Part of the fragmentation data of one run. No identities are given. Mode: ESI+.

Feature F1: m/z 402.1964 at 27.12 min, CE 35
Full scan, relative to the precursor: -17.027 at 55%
144.825 <16>
163.003 <22>
175.060 <12>
205.184 <9>
222.253 <17>
222.967 <40>
237.855 <12>
240.176 <12>
260.164 <10>
269.105 <14>
270.119 <33>
271.127 <11>
320.988 <9>
325.102 <87>
337.192 <8>
338.230 <13>
339.125 <14>
340.341 <29>
344.714 <15>
348.297 <27>
356.158 <19>
358.225 <22>
380.338 <36>
383.455 <21>
384.260 <100>
385.196 <37>
393.435 <15>
398.312 <9>

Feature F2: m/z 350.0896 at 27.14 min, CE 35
170.035 <13>
187.982 <100>
312.775 <1>
332.185 <1>
341.142 <2>

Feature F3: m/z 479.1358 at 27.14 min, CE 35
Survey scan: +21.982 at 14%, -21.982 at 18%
393.264 <6>
417.269 <3>
433.182 <1>
435.214 <100>
436.145 <1>
461.304 <1>

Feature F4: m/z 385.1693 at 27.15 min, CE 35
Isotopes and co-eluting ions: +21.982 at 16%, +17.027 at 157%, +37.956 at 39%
137.839 <3>
162.843 <4>
173.200 <15>
178.816 <3>
213.140 <7>
215.030 <3>
232.994 <5>
246.974 <9>
253.080 <8>
254.259 <5>
256.303 <14>
270.185 <16>
271.193 <4>
309.079 <7>
319.203 <12>
339.132 <4>
341.219 <7>
344.007 <17>
348.394 <3>
357.049 <6>
362.000 <4>
363.417 <19>
365.208 <6>
367.105 <100>
368.243 <6>
371.424 <4>
376.360 <5>
377.141 <4>

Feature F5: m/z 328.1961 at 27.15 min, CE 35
103.051 <11>
120.953 <100>
166.140 <2>
196.096 <6>
199.006 <2>
216.127 <2>
229.122 <7>
230.767 <3>
232.119 <2>
238.914 <5>
250.949 <4>
251.986 <6>
256.177 <4>
263.900 <3>
265.333 <2>
271.276 <2>
280.939 <2>
282.230 <7>
282.939 <4>
284.233 <3>
286.963 <8>
292.255 <4>
293.120 <3>
300.701 <2>
310.165 <30>
311.008 <7>
318.697 <5>
319.311 <6>

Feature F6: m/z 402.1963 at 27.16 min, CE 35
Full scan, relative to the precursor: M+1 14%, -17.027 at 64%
120.056 <6>
129.861 <11>
162.906 <5>
195.218 <7>
222.853 <48>
224.196 <10>
236.949 <7>
249.150 <6>
268.260 <21>
270.080 <20>
273.119 <11>
289.291 <6>
311.381 <9>
324.276 <6>
325.022 <100>
338.403 <6>
345.092 <13>
346.043 <11>
356.126 <13>
358.094 <27>
360.920 <13>
365.805 <15>
381.126 <6>
384.052 <56>
385.006 <24>
393.086 <44>
393.779 <10>
394.394 <5>

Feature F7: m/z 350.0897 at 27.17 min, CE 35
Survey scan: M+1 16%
170.027 <13>
187.947 <100>
332.145 <1>

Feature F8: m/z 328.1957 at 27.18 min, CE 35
102.848 <10>
121.096 <100>
148.156 <2>
165.964 <3>
174.829 <2>
194.099 <2>
195.064 <3>
207.220 <2>
211.090 <4>
213.077 <4>
215.843 <7>
229.276 <11>
231.251 <7>
234.208 <4>
249.199 <3>
249.973 <2>
252.055 <7>
271.293 <8>
272.004 <2>
282.307 <16>
283.189 <4>
284.155 <2>
287.129 <10>
292.040 <7>
292.882 <2>
304.961 <3>
310.174 <29>
318.907 <11>

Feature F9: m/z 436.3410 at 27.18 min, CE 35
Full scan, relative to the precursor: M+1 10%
149.095 <4>
166.942 <1>
234.162 <1>
260.119 <1>
263.283 <2>
266.275 <1>
274.110 <5>
279.188 <4>
289.196 <4>
302.080 <1>
304.182 <3>
305.291 <11>
306.103 <1>
307.221 <7>
318.227 <1>
338.146 <1>
361.127 <2>
363.386 <2>
390.435 <15>
391.133 <100>
392.180 <1>
400.310 <3>
401.125 <3>
407.972 <2>
418.155 <9>
419.221 <7>
426.659 <2>
428.493 <1>

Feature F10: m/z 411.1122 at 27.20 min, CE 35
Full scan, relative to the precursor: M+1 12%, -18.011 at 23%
213.190 <45>
214.170 <7>
231.087 <15>
244.283 <9>
250.158 <10>
260.160 <10>
265.050 <54>
279.107 <6>
283.136 <49>
290.274 <10>
293.027 <14>
330.788 <20>
337.173 <16>
341.404 <8>
348.670 <7>
352.101 <8>
354.243 <15>
365.092 <19>
366.091 <14>
368.424 <11>
370.218 <6>
376.244 <43>
379.771 <12>
380.946 <22>
393.283 <17>
394.242 <100>
394.962 <12>
402.776 <23>

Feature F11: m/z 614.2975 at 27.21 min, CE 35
213.203 <9>
240.025 <19>
294.970 <14>
393.994 <39>
422.194 <26>
434.391 <24>
436.089 <11>
452.249 <27>
468.099 <15>
475.441 <17>
476.300 <15>
478.453 <22>
482.110 <12>
485.143 <14>
487.701 <37>
496.053 <17>
499.537 <18>
500.285 <19>
507.312 <16>
516.206 <12>
547.870 <24>
570.383 <49>
577.370 <13>
578.389 <14>
579.171 <57>
580.394 <24>
594.621 <13>
596.242 <100>

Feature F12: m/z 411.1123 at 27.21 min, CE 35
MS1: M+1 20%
187.019 <8>
213.089 <47>
214.125 <25>
230.993 <40>
249.309 <10>
250.102 <27>
265.195 <82>
269.174 <15>
283.083 <34>
290.279 <8>
337.361 <10>
345.658 <16>
351.218 <19>
352.311 <17>
365.285 <36>
366.049 <19>
368.427 <13>
371.125 <12>
374.806 <23>
376.313 <29>
377.044 <14>
380.656 <12>
389.687 <9>
393.129 <98>
394.151 <100>
395.194 <11>
402.888 <16>
403.651 <15>

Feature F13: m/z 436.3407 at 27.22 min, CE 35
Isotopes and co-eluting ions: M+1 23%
148.999 <6>
256.024 <1>
274.202 <1>
289.143 <7>
290.309 <2>
291.276 <2>
299.038 <2>
305.294 <9>
307.081 <1>
346.118 <1>
347.112 <1>
354.865 <2>
355.949 <1>
361.248 <2>
370.266 <2>
390.184 <11>
391.131 <100>
394.082 <1>
395.259 <3>
400.385 <2>
418.217 <3>
419.296 <5>
427.096 <2>
428.141 <1>

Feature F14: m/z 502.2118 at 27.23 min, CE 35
212.992 <32>
231.009 <94>
248.813 <100>
257.956 <12>
302.094 <11>
337.199 <34>
355.164 <16>
357.337 <14>
374.737 <27>
381.202 <24>
386.321 <12>
392.106 <16>
393.005 <90>
402.673 <11>
411.066 <48>
414.168 <15>
424.374 <15>
425.092 <20>
436.364 <15>
439.090 <20>
447.856 <17>
455.525 <18>
460.885 <33>
482.140 <21>
483.669 <26>
484.302 <38>
485.227 <20>
493.174 <14>

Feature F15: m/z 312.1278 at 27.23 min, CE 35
144.867 <1>
183.041 <1>
231.056 <4>
249.041 <100>
266.036 <2>
271.069 <2>
288.910 <1>
294.163 <10>
294.892 <18>

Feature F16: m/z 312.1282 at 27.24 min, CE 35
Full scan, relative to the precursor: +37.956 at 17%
230.984 <4>
248.911 <100>
266.086 <2>
271.082 <2>

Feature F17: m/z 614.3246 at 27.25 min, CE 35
249.025 <15>
266.973 <18>
325.105 <40>
376.178 <41>
385.315 <14>
439.765 <37>
452.223 <56>
458.384 <14>
467.169 <30>
468.187 <19>
481.846 <23>
483.112 <26>
485.273 <43>
499.510 <26>
509.961 <48>
510.594 <14>
512.357 <29>
527.090 <28>
534.232 <37>
538.669 <93>
540.625 <16>
569.342 <43>
570.288 <28>
578.357 <28>
582.411 <26>
594.268 <22>
595.847 <100>
598.284 <18>

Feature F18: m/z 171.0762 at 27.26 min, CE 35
72.037 <19>
83.997 <1>
84.866 <4>
89.036 <73>
92.965 <4>
95.112 <1>
100.898 <1>
109.007 <20>
110.935 <4>
112.133 <6>
113.029 <6>
127.024 <10>
129.966 <100>
135.054 <5>
139.017 <22>
143.065 <34>
147.862 <1>
153.002 <70>
154.167 <6>

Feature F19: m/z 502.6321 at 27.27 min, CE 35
213.201 <8>
230.894 <84>
234.282 <12>
248.285 <22>
248.981 <23>
253.022 <13>
313.060 <17>
326.233 <11>
339.013 <11>
372.922 <19>
374.783 <34>
393.026 <100>
402.397 <14>
403.951 <9>
406.347 <8>
407.147 <14>
410.788 <54>
422.658 <17>
424.705 <22>
440.274 <11>
456.364 <27>
459.287 <17>
460.089 <10>
467.424 <15>
471.470 <17>
472.370 <17>
484.208 <37>
493.398 <30>

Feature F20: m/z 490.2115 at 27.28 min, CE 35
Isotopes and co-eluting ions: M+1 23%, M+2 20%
149.192 <5>
192.015 <5>
228.985 <18>
231.061 <6>
233.035 <5>
247.169 <9>
258.741 <31>
260.283 <6>
263.289 <6>
265.000 <100>
294.933 <34>
307.216 <6>
308.142 <30>
325.351 <9>
339.253 <14>
341.217 <6>
342.006 <7>
343.239 <91>
357.344 <10>
361.031 <24>
374.167 <5>
391.042 <24>
413.083 <7>
426.930 <29>
463.365 <5>
472.280 <92>
473.172 <15>
481.705 <5>

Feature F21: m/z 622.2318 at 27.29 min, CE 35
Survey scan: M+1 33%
230.887 <17>
232.057 <14>
268.237 <9>
308.181 <15>
313.000 <14>
367.124 <17>
392.378 <21>
393.120 <20>
395.263 <11>
402.692 <9>
410.755 <12>
416.272 <24>
441.885 <17>
445.206 <9>
469.353 <12>
470.192 <12>
479.044 <13>
486.203 <14>
489.036 <19>
489.963 <23>
493.275 <34>
504.088 <21>
505.052 <17>
516.087 <29>
576.241 <12>
589.227 <52>
603.499 <27>
604.350 <100>

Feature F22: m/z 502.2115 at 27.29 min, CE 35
230.976 <78>
248.879 <100>
253.132 <14>
308.062 <28>
309.096 <25>
326.259 <18>
337.197 <17>
339.171 <27>
356.427 <14>
357.212 <43>
368.197 <23>
370.090 <39>
374.854 <46>
392.419 <18>
393.019 <78>
395.189 <19>
409.822 <18>
411.153 <22>
416.268 <16>
424.983 <27>
438.215 <16>
455.939 <43>
466.173 <24>
482.082 <20>
483.853 <93>
484.552 <47>
485.491 <14>
493.110 <28>

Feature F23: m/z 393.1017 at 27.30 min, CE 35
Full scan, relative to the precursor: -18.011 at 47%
126.978 <28>
149.093 <65>
150.009 <42>
166.893 <14>
168.059 <7>
231.006 <100>
241.102 <10>
246.015 <6>
252.999 <8>
261.170 <20>
263.001 <6>
264.174 <15>
271.341 <10>
278.838 <13>
280.222 <12>
295.350 <11>
304.673 <7>
307.198 <8>
312.175 <9>
321.082 <13>
331.249 <6>
347.248 <30>
354.203 <7>
357.241 <7>
373.052 <12>
374.172 <17>
375.255 <72>
376.439 <13>

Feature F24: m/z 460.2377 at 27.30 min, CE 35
149.130 <5>
166.087 <100>
177.894 <7>
195.119 <4>
212.141 <9>
231.205 <3>
253.044 <9>
263.324 <6>
282.869 <6>
312.278 <5>
314.750 <5>
328.356 <5>
345.346 <3>
354.992 <4>
356.299 <2>
368.177 <6>
372.155 <2>
399.825 <7>
403.232 <5>
413.420 <6>
415.505 <18>
416.308 <10>
419.146 <5>
422.156 <7>
424.974 <9>
432.252 <3>
442.088 <30>
451.421 <8>

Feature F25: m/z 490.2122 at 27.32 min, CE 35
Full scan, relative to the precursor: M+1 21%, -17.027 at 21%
183.090 <12>
203.980 <7>
229.078 <10>
258.826 <7>
262.325 <7>
265.097 <100>
277.018 <14>
294.904 <42>
308.144 <33>
325.309 <24>
339.378 <6>
340.706 <33>
343.227 <29>
361.098 <21>
373.282 <6>
386.082 <8>
391.149 <13>
398.136 <8>
407.684 <16>
409.065 <16>
415.039 <23>
424.936 <16>
426.672 <49>
453.966 <16>
454.766 <12>
471.199 <8>
472.188 <71>
473.030 <28>

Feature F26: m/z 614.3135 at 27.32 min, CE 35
236.987 <13>
251.044 <26>
320.262 <29>
330.940 <23>
340.352 <10>
357.267 <13>
378.428 <11>
397.439 <22>
412.427 <9>
427.114 <12>
466.060 <19>
474.342 <14>
482.355 <29>
485.261 <35>
496.393 <15>
499.379 <13>
506.894 <46>
509.247 <18>
513.112 <23>
516.795 <22>
533.488 <26>
538.475 <14>
552.357 <11>
569.934 <22>
577.462 <41>
596.383 <100>
597.830 <28>
601.796 <41>

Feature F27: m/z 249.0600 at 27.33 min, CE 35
97.019 <4>
100.946 <9>
105.027 <3>
114.938 <35>
116.935 <15>
127.030 <33>
145.014 <30>
173.030 <90>
175.093 <7>
177.082 <7>
189.206 <3>
191.098 <3>
193.110 <8>
203.124 <11>
204.888 <7>
205.918 <2>
207.190 <3>
208.194 <3>
212.932 <9>
220.129 <2>
221.094 <8>
225.919 <3>
226.922 <4>
231.151 <100>
232.278 <7>
233.103 <2>
233.841 <2>
235.200 <2>

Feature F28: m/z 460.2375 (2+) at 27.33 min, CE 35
166.091 <100>
211.239 <3>
212.147 <7>
222.015 <2>
231.320 <3>
252.881 <9>
261.086 <4>
263.172 <4>
275.514 <3>
282.738 <5>
297.011 <4>
298.225 <6>
312.302 <5>
323.278 <4>
348.340 <5>
353.581 <3>
363.190 <6>
373.734 <3>
414.048 <8>
415.409 <6>
416.302 <4>
424.416 <3>
425.108 <4>
441.620 <7>
442.532 <10>
443.465 <3>
451.274 <3>
574.452 <3>

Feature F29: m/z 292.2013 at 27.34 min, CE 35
188.108 <2>
204.072 <42>
218.183 <4>
221.038 <37>
256.123 <1>
274.121 <8>
275.190 <100>

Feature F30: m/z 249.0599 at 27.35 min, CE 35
85.030 <4>
101.052 <2>
104.950 <2>
114.927 <31>
117.055 <12>
126.939 <25>
145.057 <32>
148.060 <2>
158.909 <1>
170.871 <4>
173.081 <81>
175.046 <7>
177.123 <8>
178.089 <1>
180.964 <2>
184.897 <1>
188.981 <3>
189.956 <1>
191.224 <3>
192.867 <4>
203.107 <10>
206.917 <6>
212.991 <6>
219.257 <3>
223.118 <2>
227.112 <1>
231.103 <100>
234.282 <3>

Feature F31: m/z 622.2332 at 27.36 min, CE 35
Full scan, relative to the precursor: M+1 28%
209.155 <18>
231.028 <24>
234.971 <14>
348.424 <21>
379.433 <32>
391.327 <26>
393.273 <86>
400.140 <15>
410.677 <100>
412.310 <14>
418.411 <44>
422.463 <26>
429.895 <18>
448.017 <15>
480.338 <30>
487.319 <20>
492.908 <21>
504.094 <39>
515.102 <20>
534.174 <19>
541.827 <15>
568.516 <23>
577.437 <14>
585.256 <32>
596.445 <40>
602.401 <23>
603.448 <32>
604.311 <33>

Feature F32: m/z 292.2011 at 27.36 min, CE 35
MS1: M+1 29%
122.046 <1>
155.078 <1>
188.128 <2>
204.050 <39>
218.172 <3>
221.165 <37>
256.153 <2>
274.124 <8>
275.214 <100>

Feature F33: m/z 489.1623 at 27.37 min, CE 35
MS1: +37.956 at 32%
230.882 <44>
232.070 <14>
248.871 <26>
249.973 <7>
259.217 <5>
261.003 <5>
273.201 <4>
277.103 <48>
277.918 <27>
302.865 <11>
303.993 <5>
320.940 <8>
341.129 <9>
342.154 <9>
388.236 <7>
388.998 <31>
390.041 <35>
406.303 <13>
407.023 <54>
408.041 <53>
424.311 <19>
424.926 <100>
425.959 <68>
442.241 <9>
442.997 <6>
453.921 <9>
470.773 <16>
480.212 <5>

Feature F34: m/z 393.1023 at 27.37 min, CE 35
127.065 <16>
130.030 <6>
149.049 <51>
150.100 <23>
151.131 <4>
166.901 <17>
167.933 <15>
229.205 <5>
231.182 <63>
238.163 <5>
248.891 <12>
260.095 <5>
276.267 <6>
279.048 <5>
280.065 <10>
280.757 <4>
285.161 <4>
303.131 <5>
347.179 <16>
349.123 <18>
352.193 <4>
357.008 <17>
361.106 <14>
365.132 <11>
367.403 <7>
375.087 <100>
376.179 <14>
385.381 <9>

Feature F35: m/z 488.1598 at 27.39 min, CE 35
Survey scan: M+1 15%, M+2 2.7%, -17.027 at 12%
159.063 <2>
212.998 <4>
231.115 <42>
242.963 <1>
248.795 <28>
259.158 <5>
261.063 <7>
273.117 <2>
276.880 <63>
285.053 <2>
303.205 <11>
312.027 <6>
320.293 <1>
321.059 <5>
341.210 <7>
359.045 <3>
370.978 <4>
389.196 <38>
405.842 <6>
406.937 <94>
424.296 <19>
424.998 <100>
435.281 <1>
442.192 <4>
452.996 <5>
470.271 <2>
478.447 <1>

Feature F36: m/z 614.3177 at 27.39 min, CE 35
219.215 <23>
223.794 <28>
249.133 <27>
252.828 <20>
264.298 <22>
392.057 <25>
402.396 <20>
415.688 <36>
452.172 <27>
453.480 <20>
456.730 <20>
466.236 <20>
479.775 <26>
481.088 <22>
481.964 <20>
485.210 <38>
494.990 <38>
496.120 <44>
499.438 <19>
509.851 <23>
516.331 <55>
521.605 <41>
528.110 <21>
545.315 <21>
560.548 <78>
568.463 <32>
570.256 <32>
596.411 <100>

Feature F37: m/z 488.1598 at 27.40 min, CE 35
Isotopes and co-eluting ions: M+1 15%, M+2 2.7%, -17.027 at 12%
230.991 <39>
232.020 <14>
249.065 <17>
250.041 <7>
258.989 <6>
261.043 <4>
276.888 <48>
277.907 <29>
302.878 <7>
303.820 <7>
312.100 <7>
313.082 <3>
320.868 <5>
341.134 <7>
370.758 <4>
388.989 <31>
390.003 <23>
406.816 <54>
407.881 <67>
424.242 <8>
424.896 <100>
426.002 <61>
435.125 <4>
442.185 <3>
443.167 <4>
453.441 <9>
470.535 <15>
471.321 <7>

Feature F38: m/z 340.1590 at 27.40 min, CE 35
121.977 <4>
132.035 <20>
174.103 <4>
178.035 <15>
209.030 <4>
215.930 <4>
219.185 <4>
251.123 <6>
253.272 <4>
266.065 <10>
275.136 <10>
282.869 <15>
285.910 <6>
286.914 <4>
293.723 <4>
295.298 <4>
299.292 <7>
304.203 <53>
305.212 <12>
308.207 <42>
312.077 <5>
315.099 <7>
321.271 <10>
322.398 <80>
323.164 <100>
324.059 <5>
331.020 <7>
332.154 <9>

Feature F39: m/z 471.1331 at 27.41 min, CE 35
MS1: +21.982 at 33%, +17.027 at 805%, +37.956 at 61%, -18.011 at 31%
238.154 <4>
245.269 <7>
271.175 <4>
272.999 <4>
284.068 <7>
285.089 <11>
308.272 <6>
320.721 <12>
321.357 <10>
339.023 <19>
340.127 <6>
349.322 <11>
353.231 <5>
375.398 <4>
381.386 <10>
391.210 <4>
394.796 <4>
407.239 <15>
425.230 <5>
427.311 <4>
430.235 <5>
435.369 <4>
436.197 <5>
452.264 <75>
453.239 <100>
454.271 <24>
461.880 <7>
462.789 <5>

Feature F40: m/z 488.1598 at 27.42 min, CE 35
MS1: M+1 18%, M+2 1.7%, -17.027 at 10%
213.092 <2>
230.969 <40>
242.811 <3>
248.314 <5>
249.052 <20>
259.093 <3>
260.978 <4>
273.201 <1>
276.927 <51>
302.995 <12>
312.184 <4>
320.751 <8>
341.159 <5>
355.074 <1>
371.026 <3>
388.977 <36>
406.362 <19>
407.103 <64>
423.178 <1>
424.165 <5>
424.846 <100>
435.209 <3>
442.084 <1>
452.862 <5>

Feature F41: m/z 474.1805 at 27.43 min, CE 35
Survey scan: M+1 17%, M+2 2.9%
212.943 <2>
231.014 <10>
248.972 <9>
357.235 <2>
374.943 <18>
392.364 <8>
393.000 <45>
410.069 <10>
410.851 <100>
456.292 <1>
457.011 <1>

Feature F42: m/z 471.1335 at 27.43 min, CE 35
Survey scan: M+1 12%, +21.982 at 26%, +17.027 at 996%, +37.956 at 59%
284.111 <15>
300.768 <8>
320.861 <10>
321.965 <10>
324.247 <5>
325.068 <7>
334.042 <6>
335.286 <6>
339.145 <23>
340.073 <5>
365.823 <13>
381.282 <20>
382.292 <10>
384.330 <8>
398.277 <5>
405.931 <13>
407.086 <8>
412.176 <6>
414.457 <7>
417.234 <5>
428.717 <5>
435.338 <9>
436.238 <5>
440.946 <5>
449.380 <8>
452.299 <99>
453.264 <100>
454.373 <27>

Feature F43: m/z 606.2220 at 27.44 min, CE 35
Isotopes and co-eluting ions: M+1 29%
235.253 <17>
240.241 <20>
348.062 <69>
378.374 <26>
379.344 <21>
393.391 <12>
401.351 <18>
410.006 <19>
410.857 <13>
458.031 <18>
459.259 <38>
474.164 <19>
475.339 <15>
477.421 <22>
487.562 <33>
504.656 <33>
514.090 <22>
519.607 <19>
525.393 <26>
526.321 <28>
552.356 <29>
560.126 <12>
561.121 <19>
565.087 <22>
587.504 <100>
588.393 <86>
591.243 <12>
596.494 <34>

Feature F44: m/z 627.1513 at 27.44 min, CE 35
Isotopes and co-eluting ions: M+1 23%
231.064 <43>
301.875 <14>
333.337 <58>
398.440 <21>
399.407 <18>
409.224 <44>
428.801 <20>
440.130 <44>
459.271 <13>
462.334 <28>
464.336 <35>
465.253 <38>
476.150 <100>
479.327 <36>
494.906 <18>
495.543 <26>
497.275 <14>
506.916 <30>
509.192 <81>
516.019 <53>
521.253 <15>
536.698 <26>
545.811 <20>
558.877 <15>
606.201 <38>
608.334 <97>
609.232 <94>
611.187 <37>

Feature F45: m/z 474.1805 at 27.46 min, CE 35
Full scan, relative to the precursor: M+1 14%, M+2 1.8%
213.016 <2>
230.995 <9>
248.959 <8>
357.035 <3>
374.383 <4>
375.067 <14>
392.913 <51>
410.868 <100>
455.315 <1>
456.156 <1>

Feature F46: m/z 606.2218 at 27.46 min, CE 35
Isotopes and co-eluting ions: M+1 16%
331.145 <13>
391.146 <19>
396.310 <14>
401.133 <13>
401.975 <13>
414.356 <17>
429.465 <14>
437.305 <14>
444.319 <16>
445.353 <19>
453.392 <16>
455.284 <11>
460.320 <26>
473.404 <40>
474.418 <15>
492.370 <29>
503.562 <25>
513.131 <17>
526.446 <39>
533.505 <43>
561.366 <62>
569.262 <63>
570.865 <43>
577.277 <39>
587.812 <100>
588.495 <46>
596.559 <21>
597.461 <20>

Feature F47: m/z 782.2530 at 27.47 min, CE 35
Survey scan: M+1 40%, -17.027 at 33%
297.208 <47>
500.091 <55>
534.008 <26>
584.175 <59>
609.245 <24>
618.156 <22>
620.149 <41>
634.483 <96>
635.490 <17>
658.096 <66>
679.551 <57>
694.148 <45>
699.205 <100>
704.432 <42>
735.427 <22>
746.255 <34>
748.426 <24>
765.549 <35>
770.484 <36>

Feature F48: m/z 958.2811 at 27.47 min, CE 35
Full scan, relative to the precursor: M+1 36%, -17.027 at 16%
785.741 <54>
806.536 <22>
841.776 <100>
896.750 <45>
941.124 <43>

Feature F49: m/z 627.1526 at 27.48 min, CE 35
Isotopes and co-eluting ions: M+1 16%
231.164 <15>
273.027 <12>
333.172 <7>
362.752 <8>
363.433 <11>
398.278 <20>
407.307 <5>
428.966 <5>
462.122 <5>
464.196 <12>
465.113 <10>
476.132 <11>
481.181 <12>
492.259 <17>
494.411 <23>
495.343 <20>
497.295 <26>
498.257 <10>
509.133 <100>
525.133 <11>
536.580 <8>
545.862 <6>
553.030 <6>
577.766 <10>
581.343 <8>
582.324 <6>
608.217 <23>
609.254 <5>

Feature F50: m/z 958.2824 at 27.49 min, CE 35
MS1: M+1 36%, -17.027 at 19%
379.341 <32>
397.417 <7>
487.043 <41>
561.492 <53>
603.571 <9>
664.639 <26>
694.523 <10>
821.047 <32>
825.425 <100>
841.526 <31>
894.405 <44>
939.648 <35>
940.785 <27>

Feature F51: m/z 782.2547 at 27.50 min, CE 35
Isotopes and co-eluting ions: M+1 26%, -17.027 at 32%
316.314 <10>
430.727 <8>
456.099 <50>
487.355 <36>
488.375 <46>
501.258 <16>
502.755 <19>
553.435 <35>
591.341 <32>
594.987 <25>
605.186 <35>
627.221 <16>
648.564 <31>
650.264 <69>
653.712 <43>
660.533 <62>
663.747 <56>
721.534 <47>
738.369 <36>
743.183 <44>
750.785 <27>
764.892 <100>

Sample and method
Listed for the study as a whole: Petroselinum crispum, blank sample
MS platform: LTQ-FT (Thermo Fisher Scientific)
Sample: tissue: root; organism: Petroselinum crispum; treatment: cultivation shelf grown
Project: LC-MS analysis of parsley
